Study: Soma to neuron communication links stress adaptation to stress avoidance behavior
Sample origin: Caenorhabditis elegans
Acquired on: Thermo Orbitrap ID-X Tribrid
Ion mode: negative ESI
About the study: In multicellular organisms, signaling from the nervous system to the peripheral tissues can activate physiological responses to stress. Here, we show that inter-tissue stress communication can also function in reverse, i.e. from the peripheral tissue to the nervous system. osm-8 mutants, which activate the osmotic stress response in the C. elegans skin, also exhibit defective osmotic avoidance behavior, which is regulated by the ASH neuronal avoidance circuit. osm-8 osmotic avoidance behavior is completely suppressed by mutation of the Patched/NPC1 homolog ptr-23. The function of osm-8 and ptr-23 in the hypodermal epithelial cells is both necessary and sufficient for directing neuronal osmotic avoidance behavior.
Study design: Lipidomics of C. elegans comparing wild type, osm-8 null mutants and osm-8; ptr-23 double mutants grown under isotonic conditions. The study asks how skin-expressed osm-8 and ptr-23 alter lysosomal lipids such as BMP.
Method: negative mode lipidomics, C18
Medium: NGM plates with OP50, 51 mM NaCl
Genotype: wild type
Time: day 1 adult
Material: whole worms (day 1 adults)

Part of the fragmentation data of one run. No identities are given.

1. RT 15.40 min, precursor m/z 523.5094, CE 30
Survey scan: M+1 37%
55.7102: 1, 58.1682: 5, 78.8181: 1, 108.9017: 1, 116.8962: 2, 144.2819: 2, 163.2782: 2, 523.5099: 100

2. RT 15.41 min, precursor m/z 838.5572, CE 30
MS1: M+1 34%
276.2331: 6, 279.2328: 11, 281.2489: 100, 282.2522: 5, 293.2497: 8, 295.2637: 44, 311.2946: 7, 319.1938: 6, 507.1790: 6, 756.5566: 41, 757.5570: 9

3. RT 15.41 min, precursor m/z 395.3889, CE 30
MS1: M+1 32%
216.9564: 1, 395.3898: 100

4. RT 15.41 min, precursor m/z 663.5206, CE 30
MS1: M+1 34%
82.3401: 81, 437.1078: 81, 625.2146: 86, 627.0372: 100

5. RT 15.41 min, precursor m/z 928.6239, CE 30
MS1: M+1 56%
141.0169: 100, 281.2508: 7, 289.2207: 5, 291.2052: 5, 296.8184: 6, 773.6183: 18

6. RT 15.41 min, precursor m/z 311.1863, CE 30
223.2084: 100

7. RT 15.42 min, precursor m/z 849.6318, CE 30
122.9857: 3, 168.0430: 45, 169.0470: 8, 170.0486: 3, 281.2503: 4, 282.2516: 5, 283.2624: 4, 284.2678: 3, 773.6196: 4, 774.6210: 25, 775.6246: 100, 776.6215: 5

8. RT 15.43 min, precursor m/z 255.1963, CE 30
178.9977: 5, 255.1972: 100

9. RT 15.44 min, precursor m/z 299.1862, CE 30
59.0139: 70, 87.0087: 55, 185.0786: 28, 223.8573: 37, 258.3170: 33, 289.1495: 27, 299.1886: 100

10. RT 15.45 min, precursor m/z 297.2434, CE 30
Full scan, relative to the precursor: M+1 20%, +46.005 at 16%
59.0138: 4, 297.2441: 100

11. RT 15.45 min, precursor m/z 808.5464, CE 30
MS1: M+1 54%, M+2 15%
279.2330: 100, 280.2362: 5, 281.2486: 2, 446.3032: 3, 464.3133: 9, 726.5455: 20, 727.5444: 2

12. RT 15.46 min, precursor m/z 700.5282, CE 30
239.2033: 53, 253.2178: 58, 267.2332: 100, 281.2504: 53, 379.6673: 17, 645.6912: 19, 700.5334: 24

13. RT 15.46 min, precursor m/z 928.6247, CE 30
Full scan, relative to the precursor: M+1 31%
141.0167: 100, 166.0892: 14, 213.9789: 14, 773.6177: 17

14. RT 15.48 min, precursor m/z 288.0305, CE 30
59.0138: 100, 185.9638: 4, 203.9728: 9, 227.9736: 15, 228.9809: 5

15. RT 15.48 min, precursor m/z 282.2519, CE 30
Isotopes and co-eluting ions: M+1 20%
69.5423: 8, 93.1975: 8, 217.5269: 7, 282.2526: 100

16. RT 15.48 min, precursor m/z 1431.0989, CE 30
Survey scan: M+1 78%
154.8663: 11, 252.0440: 12, 253.2179: 42, 259.7659: 10, 279.2322: 100, 280.2370: 38, 440.6766: 10, 727.5474: 23, 1291.0692: 14

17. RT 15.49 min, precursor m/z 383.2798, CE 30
63.3811: 40, 139.1952: 38, 153.7546: 37, 173.7511: 34, 175.5820: 33, 178.5039: 30, 230.7827: 36, 243.5479: 31, 383.2780: 100

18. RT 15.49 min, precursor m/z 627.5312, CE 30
85.6009: 100, 95.5561: 86, 100.4698: 89, 197.7189: 86, 333.3397: 92

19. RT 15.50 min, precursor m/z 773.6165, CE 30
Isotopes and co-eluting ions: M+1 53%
85.9582: 5, 168.0430: 88, 281.2490: 8, 282.2526: 4, 283.2640: 3, 295.2650: 2, 296.2678: 2, 773.6169: 100

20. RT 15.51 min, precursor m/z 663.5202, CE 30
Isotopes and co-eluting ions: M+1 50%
73.8084: 84, 75.5862: 79, 112.3402: 100, 213.7848: 79, 314.6119: 81, 459.6772: 82, 569.5486: 87

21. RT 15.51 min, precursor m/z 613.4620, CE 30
136.9426: 11, 221.1536: 81, 308.2944: 17, 552.5381: 13, 553.5422: 100

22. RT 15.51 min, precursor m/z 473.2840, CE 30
59.0139: 25, 99.0540: 6, 101.1371: 5, 111.0823: 7, 444.8781: 6, 473.2829: 100

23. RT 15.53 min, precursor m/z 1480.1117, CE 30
279.2324: 100, 280.2382: 31, 303.2335: 33, 304.2409: 17, 464.3118: 12, 726.5436: 25, 727.5496: 19, 752.5519: 13

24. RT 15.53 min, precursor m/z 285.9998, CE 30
59.0139: 100, 91.1049: 22, 206.2207: 24, 253.7703: 23

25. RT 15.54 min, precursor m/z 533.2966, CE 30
59.0139: 100, 99.0448: 67, 153.2717: 50, 363.8864: 61

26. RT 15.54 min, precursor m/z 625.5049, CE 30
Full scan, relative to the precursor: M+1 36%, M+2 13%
84.3377: 96, 126.4942: 77, 314.5826: 79, 449.4239: 100

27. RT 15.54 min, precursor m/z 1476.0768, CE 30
241.2179: 24, 279.2329: 100, 279.2641: 9, 464.3149: 12, 580.3340: 11, 718.5593: 9, 726.5488: 36, 934.9187: 8, 1144.1918: 9

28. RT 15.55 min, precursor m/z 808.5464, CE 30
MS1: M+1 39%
279.2329: 100, 280.2366: 4, 446.3076: 4, 464.3135: 11, 726.5441: 19

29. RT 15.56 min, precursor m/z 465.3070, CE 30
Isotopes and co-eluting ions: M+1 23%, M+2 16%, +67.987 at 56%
59.0138: 100, 236.7848: 13, 405.2854: 30

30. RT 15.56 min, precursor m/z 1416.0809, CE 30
241.2182: 67, 242.2219: 24, 264.7188: 15, 279.2331: 100, 280.2381: 31, 522.4400: 15

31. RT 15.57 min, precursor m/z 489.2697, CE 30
53.8973: 32, 59.0138: 100, 87.0088: 55, 97.0665: 47, 143.0720: 36, 157.9433: 47, 489.2749: 59

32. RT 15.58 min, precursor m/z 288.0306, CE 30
59.0138: 100, 185.9634: 4, 203.9731: 11, 227.9728: 17, 228.9821: 4

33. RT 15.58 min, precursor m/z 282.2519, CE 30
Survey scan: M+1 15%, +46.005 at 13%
57.8162: 5, 58.6259: 6, 61.4267: 6, 85.5724: 5, 282.2516: 100

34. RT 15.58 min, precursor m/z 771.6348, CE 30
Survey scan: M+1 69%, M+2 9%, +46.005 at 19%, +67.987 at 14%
89.0243: 11, 96.0348: 10, 156.8456: 9, 212.1247: 10, 241.2174: 81, 242.2217: 40, 269.2473: 55, 281.2498: 58, 283.2660: 40, 295.2643: 100, 689.5325: 25

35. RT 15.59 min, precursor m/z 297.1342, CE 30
127.8304: 100

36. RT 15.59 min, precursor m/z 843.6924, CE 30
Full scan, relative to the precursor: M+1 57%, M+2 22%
184.8864: 18, 279.2332: 100, 280.2368: 45, 281.2493: 89, 319.7998: 16, 729.5580: 26

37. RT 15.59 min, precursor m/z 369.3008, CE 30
59.0139: 47, 157.9236: 19, 301.0347: 23, 341.1919: 18, 369.3042: 100

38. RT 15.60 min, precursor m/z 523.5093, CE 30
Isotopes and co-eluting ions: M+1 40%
75.0492: 1, 101.8511: 1, 159.8454: 1, 435.3621: 1, 523.5099: 100

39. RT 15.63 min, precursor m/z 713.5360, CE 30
113.9157: 5, 121.0303: 6, 267.2328: 100, 269.2497: 11, 281.2491: 51, 464.3160: 14

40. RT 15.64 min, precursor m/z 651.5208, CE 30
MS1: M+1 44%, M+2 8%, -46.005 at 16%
94.4515: 100, 207.2629: 95, 392.1417: 100

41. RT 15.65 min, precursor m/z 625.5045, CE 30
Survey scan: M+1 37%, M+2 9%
96.4844: 45, 108.2050: 43, 176.7583: 41, 565.5375: 100

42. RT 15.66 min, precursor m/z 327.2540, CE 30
59.0139: 63, 113.0615: 20, 309.2434: 25, 327.2563: 100

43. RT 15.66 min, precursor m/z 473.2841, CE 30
59.0137: 29, 87.0085: 7, 201.1083: 6, 473.2816: 100

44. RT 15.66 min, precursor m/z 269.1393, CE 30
225.1531: 100

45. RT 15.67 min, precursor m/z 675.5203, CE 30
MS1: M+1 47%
73.1732: 99, 97.5447: 78, 160.3541: 86, 198.8722: 100

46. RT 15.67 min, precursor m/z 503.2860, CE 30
59.0139: 100, 131.0453: 46

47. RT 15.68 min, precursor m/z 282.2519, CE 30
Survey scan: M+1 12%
54.4125: 6, 108.7232: 6, 108.7336: 7, 109.4729: 6, 167.1223: 7, 172.6773: 8, 218.9901: 7, 282.2521: 100

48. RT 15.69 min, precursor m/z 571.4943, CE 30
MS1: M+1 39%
61.9884: 94, 247.0226: 98, 317.0087: 100, 531.0227: 95

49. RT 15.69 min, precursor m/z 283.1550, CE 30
282.2538: 1, 283.1562: 1, 283.1965: 2, 283.2643: 100

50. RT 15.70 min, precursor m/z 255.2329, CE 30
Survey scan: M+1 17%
87.0085: 1, 255.2326: 100

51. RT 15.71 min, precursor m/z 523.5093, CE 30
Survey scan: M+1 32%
85.0312: 16, 124.7080: 15, 133.3150: 13, 148.2508: 15, 265.6418: 14, 334.6584: 15, 523.5098: 100

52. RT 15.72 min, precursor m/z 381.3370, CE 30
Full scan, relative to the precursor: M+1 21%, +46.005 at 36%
110.8526: 21, 299.5775: 25, 381.3371: 100

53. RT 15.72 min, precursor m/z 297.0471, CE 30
70.9761: 70, 261.9089: 69, 297.0495: 100

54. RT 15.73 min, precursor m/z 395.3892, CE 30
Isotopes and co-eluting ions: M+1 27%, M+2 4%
395.2549: 1, 395.3896: 100

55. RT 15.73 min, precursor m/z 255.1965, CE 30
124.0006: 6, 255.1971: 100

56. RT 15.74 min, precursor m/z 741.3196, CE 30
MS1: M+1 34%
118.0416: 6, 181.0037: 5, 277.2171: 100, 278.2194: 25, 279.2346: 26, 281.2484: 65, 282.2538: 7, 462.3372: 7, 480.3450: 11

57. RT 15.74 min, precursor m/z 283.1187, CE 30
282.2529: 2, 283.1171: 1, 283.1967: 1, 283.2642: 100

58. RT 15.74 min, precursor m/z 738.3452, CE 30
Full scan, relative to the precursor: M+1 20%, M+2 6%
125.1326: 89, 159.5178: 88, 564.9142: 100

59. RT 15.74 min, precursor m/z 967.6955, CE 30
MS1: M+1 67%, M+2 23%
154.0275: 3, 298.0706: 1, 394.1263: 1, 967.6955: 100

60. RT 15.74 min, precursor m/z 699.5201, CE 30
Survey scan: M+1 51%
100.1865: 32, 124.6804: 32, 255.2335: 100

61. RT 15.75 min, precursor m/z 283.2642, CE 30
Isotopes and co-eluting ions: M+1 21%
83.0500: 1, 283.2642: 100

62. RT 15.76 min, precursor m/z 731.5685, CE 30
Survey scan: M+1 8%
247.8446: 2, 255.2347: 2, 267.2331: 2, 268.2373: 2, 272.0494: 2, 279.2330: 67, 280.2364: 100, 281.2393: 65, 282.2431: 23, 282.2809: 3, 449.3272: 3, 450.3245: 4, 451.3275: 2, 466.3348: 2, 467.3338: 7, 468.3352: 10, 469.3395: 5, 731.5703: 29

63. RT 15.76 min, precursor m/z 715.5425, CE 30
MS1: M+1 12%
121.0297: 8, 140.0121: 8, 241.2179: 31, 255.2329: 7, 267.2365: 10, 269.2491: 100, 270.2509: 7, 281.2489: 35, 283.2566: 5
